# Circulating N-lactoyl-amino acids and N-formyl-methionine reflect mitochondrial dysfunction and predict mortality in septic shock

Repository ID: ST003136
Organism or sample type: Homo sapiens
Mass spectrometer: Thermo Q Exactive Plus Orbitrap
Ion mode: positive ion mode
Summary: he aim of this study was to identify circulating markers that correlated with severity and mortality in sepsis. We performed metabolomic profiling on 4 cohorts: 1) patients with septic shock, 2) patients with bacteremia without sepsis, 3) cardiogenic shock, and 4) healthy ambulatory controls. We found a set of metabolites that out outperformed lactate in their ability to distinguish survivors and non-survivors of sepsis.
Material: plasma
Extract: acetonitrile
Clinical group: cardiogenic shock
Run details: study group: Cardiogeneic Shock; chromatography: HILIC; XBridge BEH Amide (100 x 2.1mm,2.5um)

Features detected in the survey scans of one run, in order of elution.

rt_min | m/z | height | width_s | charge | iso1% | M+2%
4.20 | 783.571 | 8.7e4 | 18 | - | - | -
4.20 | 130.050 | 7.3e4 | 6 | - | - | -
4.20 | 639.302 | 4.6e4 | 19 | - | - | -
4.22 | 402.233 | 7.4e5 | 5 | 1 | 17 | -
4.22 | 304.161 | 5.0e5 | 6 | - | - | -
4.22 | 530.280 | 3.1e5 | 6 | - | - | -
4.22 | 173.128 | 2.9e5 | 7 | - | - | -
4.22 | 326.146 | 2.1e5 | 8 | - | - | -
4.22 | 361.139 | 1.9e5 | 9 | 1 | 30 | -
4.22 | 407.188 | 1.7e5 | 6 | - | - | -
4.22 | 418.142 | 1.6e5 | 14 | - | - | -
4.22 | 489.299 | 1.5e5 | 7 | - | - | -
4.22 | 223.020 | 1.3e5 | 8 | - | - | -
4.22 | 115.086 | 1.3e5 | 5 | - | - | -
4.22 | 451.214 | 1.1e5 | 6 | - | - | -
4.22 | 623.286 | 9.5e4 | 5 | - | - | -
4.22 | 579.262 | 9.4e4 | 6 | - | - | -
4.22 | 268.009 | 8.3e4 | 6 | - | - | -
4.22 | 495.240 | 8.1e4 | 8 | - | - | -
4.22 | 323.160 | 8.1e4 | 6 | - | - | -
4.22 | 197.053 | 7.8e4 | 6 | - | - | -
4.22 | 256.096 | 7.8e4 | 6 | - | - | -
4.22 | 787.602 | 7.7e4 | 12 | - | - | -
4.22 | 199.001 | 5.4e4 | 24 | - | - | -
4.24 | 358.207 | 4.2e5 | 6 | - | - | -
4.24 | 655.296 | 1.5e5 | 8 | - | - | -
4.24 | 234.024 | 1.2e5 | 5 | - | - | -
4.24 | 620.399 | 9.7e4 | 6 | - | - | -
4.24 | 188.092 | 9.7e4 | 7 | - | - | -
4.24 | 535.235 | 9.4e4 | 5 | - | - | -
4.24 | 511.283 | 8.2e4 | 7 | - | - | -
4.24 | 159.076 | 8.0e4 | 9 | - | - | -
4.24 | 117.066 | 4.7e4 | 22 | - | - | -
4.26 | 758.568 | 3.9e5 | 20 | - | - | -
4.26 | 319.136 | 2.2e5 | 5 | - | - | -
4.26 | 217.068 | 1.4e5 | 11 | - | - | -
4.26 | 117.114 | 1.1e5 | 8 | - | - | -
4.26 | 173.092 | 9.7e4 | 6 | - | - | -
4.26 | 153.090 | 9.4e4 | 6 | - | - | -
4.26 | 75.031 | 8.7e4 | 6 | - | - | -
4.26 | 126.066 | 5.7e4 | 25 | - | - | -
4.26 | 288.180 | 4.7e4 | 17 | - | - | -
4.26 | 395.195 | 4.2e4 | 9 | - | - | -
4.28 | 257.074 | 1.0e6 | 7 | 1 | 8 | -
4.28 | 558.162 | 6.6e5 | 6 | 1 | 33 | -
4.28 | 86.094 | 4.2e5 | 6 | - | - | -
4.28 | 314.180 | 4.1e5 | 6 | - | - | -
4.28 | 176.029 | 3.5e5 | 6 | - | - | -
4.28 | 273.048 | 3.4e5 | 7 | - | - | -
4.28 | 667.275 | 3.1e5 | 6 | - | - | -
4.28 | 194.117 | 2.9e5 | 76 | - | - | -
4.28 | 366.187 | 2.3e5 | 5 | - | - | -
4.28 | 184.064 | 2.2e5 | 6 | - | - | -
4.28 | 594.233 | 2.0e5 | 6 | - | - | -
4.28 | 580.144 | 1.9e5 | 6 | - | - | -
4.28 | 371.032 | 1.8e5 | 5 | - | - | -
4.28 | 146.118 | 1.7e5 | 7 | - | - | -
4.28 | 154.084 | 1.6e5 | 6 | - | - | -
4.28 | 486.255 | 1.1e5 | 6 | - | - | -
4.28 | 286.114 | 1.0e5 | 9 | - | - | -
4.28 | 165.063 | 9.5e4 | 6 | - | - | -
4.28 | 97.076 | 8.2e4 | 27 | - | - | -
4.28 | 206.045 | 7.8e4 | 8 | - | - | -
4.28 | 190.107 | 6.9e4 | 11 | - | - | -
4.28 | 305.186 | 5.1e4 | 8 | - | - | -
4.28 | 122.060 | 4.8e4 | 20 | - | - | -
4.30 | 143.081 | 1.6e5 | 18 | - | - | -
4.30 | 640.368 | 1.5e5 | 6 | 1 | 31 | -
4.30 | 192.102 | 1.4e5 | 6 | - | - | -
4.30 | 90.055 | 1.0e5 | 8 | - | - | -
4.30 | 255.122 | 9.7e4 | 6 | - | - | -
4.30 | 70.065 | 5.7e4 | 13 | - | - | -
4.30 | 577.184 | 5.0e4 | 5 | - | - | -
4.30 | 237.112 | 5.0e4 | 5 | - | - | -
4.32 | 283.032 | 4.0e5 | 8 | 1 | 10 | 7
4.32 | 245.077 | 3.0e5 | 6 | - | - | -
4.32 | 277.104 | 2.6e5 | 7 | 1 | 19 | -
4.32 | 275.110 | 1.4e5 | 6 | - | - | -
4.32 | 533.110 | 1.3e5 | 5 | - | - | -
4.32 | 189.123 | 9.4e4 | 7 | - | - | -
4.32 | 293.078 | 4.9e4 | 5 | - | - | -
4.32 | 190.155 | 4.3e4 | 6 | - | - | -
4.34 | 263.139 | 8.5e5 | 6 | 1 | 16 | -
4.34 | 253.128 | 3.8e5 | 6 | - | - | -
4.34 | 289.040 | 3.7e5 | 8 | 1 | 11 | -
4.34 | 270.154 | 3.2e5 | 5 | - | - | -
4.34 | 223.107 | 2.5e5 | 8 | - | - | -
4.34 | 473.064 | 2.4e5 | 6 | - | - | -
4.34 | 618.384 | 1.7e5 | 8 | 1 | 26 | -
4.34 | 96.081 | 1.5e5 | 6 | - | - | -
4.34 | 495.045 | 1.1e5 | 7 | - | - | -
4.34 | 209.056 | 9.2e4 | 7 | - | - | -
4.34 | 187.057 | 8.6e4 | 6 | - | - | -
4.34 | 160.043 | 8.1e4 | 5 | - | - | -
4.34 | 305.014 | 7.0e4 | 6 | - | - | -
4.34 | 240.084 | 5.8e4 | 7 | - | - | -
4.34 | 551.209 | 5.3e4 | 6 | - | - | -
4.34 | 174.112 | 5.1e4 | 5 | - | - | -
4.34 | 555.091 | 5.0e4 | 5 | - | - | -
4.36 | 242.100 | 9.8e5 | 5 | - | - | -
4.36 | 134.117 | 4.9e5 | 5 | - | - | -
4.36 | 215.064 | 1.8e5 | 7 | - | - | -
4.36 | 546.254 | 9.9e4 | 6 | 1 | 35 | -
4.38 | 220.118 | 1.0e6 | 6 | 1 | 10 | -
4.38 | 209.102 | 5.1e5 | 6 | - | - | -
4.38 | 159.113 | 3.6e5 | 7 | - | - | -
4.38 | 231.084 | 2.9e5 | 5 | - | - | -
4.38 | 413.017 | 1.5e5 | 7 | - | - | -
4.38 | 632.400 | 1.2e5 | 7 | 1 | 36 | -
4.38 | 615.373 | 9.8e4 | 6 | - | - | -
4.38 | 385.310 | 8.5e4 | 7 | - | - | -
4.38 | 804.738 | 7.0e4 | 6 | - | - | -
4.38 | 616.369 | 6.7e4 | 5 | - | - | -
4.38 | 403.320 | 6.4e4 | 7 | - | - | -
4.38 | 815.744 | 6.3e4 | 5 | - | - | -
4.38 | 202.108 | 6.0e4 | 6 | - | - | -
4.38 | 434.999 | 5.7e4 | 5 | - | - | -
4.38 | 793.982 | 5.5e4 | 7 | - | - | -
4.38 | 543.279 | 4.9e4 | 8 | - | - | -
4.38 | 804.486 | 4.8e4 | 10 | - | - | -
4.38 | 760.712 | 4.5e4 | 8 | - | - | -
4.40 | 268.090 | 7.1e5 | 6 | 1 | 8 | -
4.40 | 80.049 | 6.6e5 | 17 | 1 | 8 | -
4.40 | 165.013 | 6.2e5 | 8 | - | - | -
4.40 | 304.161 | 3.5e5 | 7 | 1 | 10 | -
4.40 | 152.070 | 3.5e5 | 5 | - | - | -
4.40 | 277.089 | 2.4e5 | 6 | - | - | -
4.40 | 220.108 | 1.6e5 | 36 | - | - | -
4.40 | 284.064 | 1.6e5 | 7 | - | - | -
4.40 | 637.355 | 1.3e5 | 6 | 1 | 49 | -
4.40 | 132.152 | 1.3e5 | 4 | - | - | -
4.40 | 746.467 | 1.1e5 | 7 | - | - | -
4.40 | 123.055 | 7.6e4 | 29 | - | - | -
4.40 | 247.105 | 7.1e4 | 6 | - | - | -
4.40 | 837.758 | 6.8e4 | 6 | - | - | -
4.40 | 601.264 | 6.7e4 | 11 | - | - | -
4.40 | 135.044 | 6.6e4 | 6 | - | - | -
4.40 | 782.725 | 6.2e4 | 7 | 2 | 62 | -
4.40 | 793.731 | 5.7e4 | 5 | - | - | -
4.40 | 826.749 | 5.4e4 | 10 | - | - | -
4.40 | 400.269 | 5.4e4 | 8 | - | - | -
4.40 | 292.174 | 5.4e4 | 6 | - | - | -
4.40 | 659.336 | 5.3e4 | 6 | - | - | -
4.40 | 782.976 | 5.2e4 | 7 | - | - | -
4.40 | 71.060 | 5.0e4 | 14 | - | - | -
4.40 | 815.994 | 4.9e4 | 10 | - | - | -
4.40 | 279.134 | 4.6e4 | 6 | - | - | -
4.40 | 224.100 | 4.4e4 | 7 | - | - | -
4.40 | 772.218 | 4.3e4 | 7 | - | - | -
4.42 | 221.092 | 6.4e5 | 8 | - | - | -
4.42 | 86.099 | 4.3e5 | 8 | - | - | -
4.42 | 583.255 | 2.4e5 | 12 | 2 | 73 | -
4.42 | 182.081 | 2.2e5 | 11 | - | - | -
4.42 | 243.074 | 2.1e5 | 6 | - | - | -
4.42 | 164.070 | 2.1e5 | 7 | - | - | -
4.42 | 291.191 | 1.7e5 | 5 | - | - | -
4.42 | 228.994 | 1.6e5 | 10 | - | - | -
4.42 | 237.087 | 1.4e5 | 8 | - | - | -
4.42 | 86.101 | 1.2e5 | 6 | - | - | -
4.42 | 348.237 | 1.1e5 | 10 | - | - | -
4.42 | 322.176 | 1.1e5 | 6 | - | - | -
4.42 | 274.165 | 1.1e5 | 6 | - | - | -
4.42 | 344.157 | 8.7e4 | 7 | - | - | -
4.42 | 340.196 | 8.3e4 | 6 | - | - | -
4.42 | 769.364 | 8.2e4 | 7 | - | - | -
4.42 | 259.069 | 6.8e4 | 6 | - | - | -
4.42 | 591.344 | 6.7e4 | 11 | - | - | -
4.42 | 382.070 | 6.1e4 | 6 | - | - | -
4.42 | 604.312 | 4.8e4 | 10 | - | - | -
4.42 | 317.149 | 4.7e4 | 7 | - | - | -
4.42 | 594.746 | 4.4e4 | 11 | - | - | -
4.42 | 344.911 | 4.3e4 | 8 | - | - | -
4.44 | 199.063 | 9.0e5 | 7 | - | - | -
4.44 | 86.099 | 6.1e5 | 7 | - | - | -
4.44 | 86.094 | 6.0e5 | 6 | - | - | -
4.44 | 221.045 | 5.9e5 | 8 | - | - | -
4.44 | 337.175 | 4.1e5 | 11 | 1 | 21 | -
4.44 | 319.165 | 2.8e5 | 7 | - | - | -
4.44 | 171.113 | 1.9e5 | 10 | - | - | -
4.44 | 158.081 | 1.7e5 | 7 | - | - | -
4.44 | 82.945 | 1.5e5 | 25 | - | - | -
4.44 | 275.123 | 1.3e5 | 7 | - | - | -
4.44 | 115.075 | 1.2e5 | 8 | - | - | -
4.44 | 173.128 | 1.0e5 | 7 | - | - | -
4.44 | 127.050 | 1.0e5 | 10 | - | - | -
4.44 | 329.142 | 8.2e4 | 5 | - | - | -
4.44 | 141.066 | 7.3e4 | 14 | - | - | -
4.44 | 613.358 | 7.0e4 | 8 | - | - | -
4.44 | 237.019 | 7.0e4 | 7 | - | - | -
4.44 | 131.082 | 6.4e4 | 10 | - | - | -
4.44 | 450.259 | 5.5e4 | 5 | - | - | -
4.44 | 265.056 | 5.3e4 | 5 | - | - | -
4.44 | 236.021 | 5.2e4 | 5 | - | - | -
4.44 | 97.065 | 4.8e4 | 11 | - | - | -
4.44 | 635.371 | 4.8e4 | 6 | - | - | -
4.46 | 174.050 | 1.6e5 | 5 | - | - | -
4.46 | 262.165 | 1.2e5 | 6 | - | - | -
4.46 | 234.024 | 1.1e5 | 7 | - | - | -
4.46 | 156.065 | 1.1e5 | 6 | - | - | -
4.46 | 82.065 | 1.0e5 | 7 | - | - | -
